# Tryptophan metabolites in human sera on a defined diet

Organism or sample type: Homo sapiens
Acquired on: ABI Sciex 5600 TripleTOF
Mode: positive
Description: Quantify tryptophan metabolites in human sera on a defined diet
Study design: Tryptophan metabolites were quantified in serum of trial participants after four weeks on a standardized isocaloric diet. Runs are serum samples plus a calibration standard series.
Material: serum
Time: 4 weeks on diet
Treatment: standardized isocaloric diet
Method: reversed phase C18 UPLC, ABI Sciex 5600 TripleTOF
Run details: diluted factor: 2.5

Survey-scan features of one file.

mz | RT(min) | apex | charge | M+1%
193.104 | 5.87 | 1.1e2 | - | -
267.153 | 5.87 | 8.4e1 | - | -
158.097 | 5.87 | 7.5e1 | - | -
262.885 | 5.87 | 6.8e1 | - | -
186.005 | 5.87 | 5.0e1 | - | -
177.108 | 5.87 | 5.0e1 | - | -
83.055 | 5.87 | 4.9e1 | - | -
116.936 | 5.87 | 4.4e1 | - | -
141.996 | 5.87 | 3.9e1 | - | -
102.062 | 5.87 | 3.3e1 | - | -
70.069 | 5.87 | 3.2e1 | - | -
84.966 | 5.91 | 3.3e2 | - | -
102.021 | 5.91 | 1.8e2 | - | -
107.959 | 5.91 | 1.7e2 | - | -
141.083 | 5.91 | 1.7e2 | - | -
172.008 | 5.91 | 1.4e2 | - | -
371.358 | 5.91 | 1.4e2 | - | -
119.099 | 5.91 | 1.2e2 | - | -
155.097 | 5.91 | 1.1e2 | - | -
355.150 | 5.91 | 9.2e1 | - | -
229.172 | 5.91 | 8.3e1 | - | -
183.118 | 5.91 | 8.1e1 | - | -
245.158 | 5.91 | 7.6e1 | - | -
100.121 | 5.91 | 7.3e1 | - | -
160.113 | 5.91 | 6.6e1 | - | -
74.943 | 5.91 | 4.7e1 | - | -
79.004 | 5.94 | 5.9e1 | - | -
165.078 | 5.94 | 5.9e1 | - | -
85.034 | 5.94 | 3.7e1 | - | -
166.102 | 5.98 | 2.4e2 | - | -
225.983 | 5.98 | 2.4e2 | - | -
126.066 | 5.98 | 2.1e2 | - | -
185.133 | 5.98 | 2.0e2 | - | -
165.107 | 5.98 | 2.0e2 | - | -
413.316 | 5.98 | 2.0e2 | - | -
175.994 | 5.98 | 1.9e2 | - | -
142.978 | 5.98 | 1.8e2 | - | -
171.096 | 5.98 | 1.8e2 | - | -
113.044 | 5.98 | 1.6e2 | - | -
100.083 | 5.98 | 1.6e2 | - | -
274.123 | 5.98 | 1.5e2 | - | -
90.514 | 5.98 | 1.5e2 | - | -
154.101 | 5.98 | 1.4e2 | - | -
179.124 | 5.98 | 1.3e2 | - | -
195.123 | 5.98 | 1.3e2 | - | -
275.194 | 5.98 | 1.3e2 | - | -
161.114 | 5.98 | 1.3e2 | - | -
111.127 | 5.98 | 1.2e2 | - | -
125.975 | 5.98 | 1.2e2 | - | -
151.938 | 5.98 | 1.1e2 | - | -
138.068 | 5.98 | 1.1e2 | - | -
111.090 | 5.98 | 1.1e2 | - | -
371.361 | 5.98 | 1.0e2 | - | -
355.111 | 5.98 | 9.9e1 | - | -
158.170 | 5.98 | 9.4e1 | - | -
103.965 | 5.98 | 8.9e1 | - | -
133.040 | 5.98 | 8.6e1 | - | -
139.088 | 5.98 | 8.3e1 | - | -
121.077 | 5.98 | 8.2e1 | - | -
163.091 | 5.98 | 7.8e1 | - | -
116.080 | 5.98 | 7.5e1 | - | -
150.041 | 5.98 | 6.4e1 | - | -
148.947 | 5.98 | 6.4e1 | - | -
122.092 | 5.98 | 6.3e1 | - | -
83.945 | 5.98 | 6.0e1 | - | -
174.096 | 5.98 | 4.6e1 | - | -
64.002 | 6.02 | 6.5e1 | - | -
212.150 | 6.02 | 5.7e1 | - | -
185.005 | 6.02 | 5.5e1 | - | -
68.998 | 6.02 | 5.4e1 | - | -
163.129 | 6.02 | 4.2e1 | - | -
152.085 | 6.10 | 8.9e1 | - | -
90.954 | 6.10 | 7.7e1 | - | -
117.970 | 6.14 | 3.1e2 | - | -
91.061 | 6.14 | 2.9e2 | - | -
235.121 | 6.14 | 2.5e2 | - | -
220.136 | 6.14 | 2.4e2 | - | -
194.103 | 6.14 | 2.3e2 | - | -
111.055 | 6.14 | 2.1e2 | - | -
172.994 | 6.14 | 2.1e2 | - | -
73.950 | 6.14 | 2.1e2 | - | -
108.090 | 6.14 | 1.7e2 | - | -
99.052 | 6.14 | 1.6e2 | - | -
74.065 | 6.14 | 1.4e2 | - | -
67.031 | 6.14 | 1.3e2 | - | -
110.019 | 6.14 | 1.3e2 | - | -
193.940 | 6.14 | 1.1e2 | - | -
184.978 | 6.17 | 4.5e1 | - | -
74.942 | 6.17 | 4.2e1 | - | -
125.108 | 6.25 | 8.3e1 | - | -
139.089 | 6.29 | 8.8e1 | - | -
253.207 | 6.29 | 7.0e1 | - | -
185.139 | 6.29 | 6.3e1 | - | -
156.117 | 6.29 | 5.5e1 | - | -
144.973 | 6.29 | 4.5e1 | - | -
171.118 | 6.33 | 2.9e2 | - | -
203.076 | 6.33 | 2.5e2 | - | -
153.105 | 6.33 | 2.4e2 | - | -
143.048 | 6.33 | 2.3e2 | - | -
141.002 | 6.33 | 2.1e2 | - | -
157.099 | 6.33 | 2.1e2 | - | -
275.919 | 6.33 | 2.0e2 | - | -
182.980 | 6.33 | 2.0e2 | - | -
249.214 | 6.33 | 1.8e2 | - | -
187.080 | 6.33 | 1.8e2 | - | -
209.964 | 6.33 | 1.6e2 | - | -
132.078 | 6.33 | 1.5e2 | - | -
181.115 | 6.33 | 1.5e2 | - | -
336.169 | 6.33 | 1.4e2 | - | -
290.146 | 6.33 | 1.2e2 | - | -
277.246 | 6.33 | 1.2e2 | - | -
104.079 | 6.33 | 1.2e2 | - | -
144.997 | 6.33 | 1.2e2 | - | -
102.961 | 6.33 | 1.1e2 | - | -
166.104 | 6.33 | 1.1e2 | - | -
160.978 | 6.33 | 1.1e2 | - | -
131.962 | 6.33 | 9.7e1 | - | -
108.054 | 6.33 | 9.6e1 | - | -
351.343 | 6.33 | 9.0e1 | - | -
120.091 | 6.33 | 8.8e1 | - | -
188.031 | 6.33 | 7.7e1 | - | -
108.970 | 6.33 | 7.6e1 | - | -
123.110 | 6.33 | 7.1e1 | - | -
245.922 | 6.33 | 6.9e1 | - | -
223.123 | 6.33 | 6.6e1 | - | -
115.096 | 6.33 | 6.5e1 | - | -
143.122 | 6.33 | 6.3e1 | - | -
75.049 | 6.33 | 5.6e1 | - | -
137.146 | 6.33 | 4.7e1 | - | -
84.952 | 6.33 | 4.4e1 | - | -
84.087 | 6.33 | 3.7e1 | - | -
109.075 | 6.37 | 1.1e2 | - | -
268.134 | 6.37 | 5.5e1 | - | -
391.330 | 6.40 | 2.9e2 | - | -
358.244 | 6.40 | 1.9e2 | - | -
209.106 | 6.40 | 1.6e2 | - | -
134.084 | 6.40 | 1.4e2 | - | -
196.935 | 6.40 | 1.3e2 | - | -
99.956 | 6.40 | 1.1e2 | - | -
181.950 | 6.40 | 9.4e1 | - | -
175.056 | 6.40 | 9.3e1 | - | -
200.115 | 6.40 | 8.1e1 | - | -
201.103 | 6.40 | 8.1e1 | - | -
243.149 | 6.40 | 8.0e1 | - | -
170.135 | 6.40 | 7.9e1 | - | -
168.082 | 6.40 | 7.4e1 | - | -
253.134 | 6.40 | 7.1e1 | - | -
98.068 | 6.40 | 6.0e1 | - | -
158.170 | 6.44 | 4.6e1 | - | -
72.085 | 6.52 | 4.8e1 | - | -
97.072 | 6.52 | 3.8e1 | - | -
88.083 | 6.52 | 3.5e1 | - | -
171.014 | 6.56 | 2.4e2 | - | -
313.177 | 6.56 | 2.1e2 | - | -
243.910 | 6.56 | 1.9e2 | - | -
237.195 | 6.56 | 1.9e2 | - | -
111.976 | 6.56 | 1.5e2 | - | -
155.121 | 6.56 | 1.5e2 | - | -
169.104 | 6.56 | 1.4e2 | - | -
277.252 | 6.56 | 1.3e2 | - | -
251.155 | 6.56 | 1.2e2 | - | -
87.050 | 6.56 | 1.1e2 | - | -
124.052 | 6.56 | 1.1e2 | - | -
286.954 | 6.56 | 9.9e1 | - | -
225.936 | 6.56 | 9.4e1 | - | -
153.071 | 6.56 | 9.1e1 | - | -
225.283 | 6.56 | 6.6e1 | - | -
223.194 | 6.56 | 5.7e1 | - | -
135.128 | 6.56 | 5.5e1 | - | -
143.947 | 6.56 | 4.8e1 | - | -
69.998 | 6.60 | 1.7e2 | - | -
128.085 | 6.60 | 1.5e2 | - | -
86.066 | 6.60 | 6.8e1 | - | -
144.009 | 6.60 | 5.1e1 | - | -
121.038 | 6.60 | 4.2e1 | - | -
130.062 | 6.63 | 3.2e2 | - | -
413.318 | 6.63 | 2.9e2 | - | -
156.981 | 6.63 | 2.7e2 | - | -
185.001 | 6.63 | 2.2e2 | - | -
227.151 | 6.63 | 2.2e2 | - | -
275.922 | 6.63 | 2.1e2 | - | -
149.106 | 6.63 | 2.1e2 | - | -
144.116 | 6.63 | 2.0e2 | - | -
234.008 | 6.63 | 1.9e2 | - | -
128.080 | 6.63 | 1.8e2 | - | -
125.998 | 6.63 | 1.8e2 | - | -
181.106 | 6.63 | 1.8e2 | - | -
199.118 | 6.63 | 1.8e2 | - | -
129.081 | 6.63 | 1.7e2 | - | -
90.514 | 6.63 | 1.5e2 | - | -
103.965 | 6.63 | 1.4e2 | - | -
158.018 | 6.63 | 1.4e2 | - | -
163.956 | 6.63 | 1.2e2 | - | -
171.159 | 6.63 | 9.5e1 | - | -
100.942 | 6.63 | 7.3e1 | - | -
87.951 | 6.63 | 6.8e1 | - | -
236.964 | 6.67 | 3.5e2 | - | -
242.134 | 6.67 | 3.1e2 | - | -
94.073 | 6.67 | 1.4e2 | - | -
183.095 | 6.67 | 6.0e1 | - | -
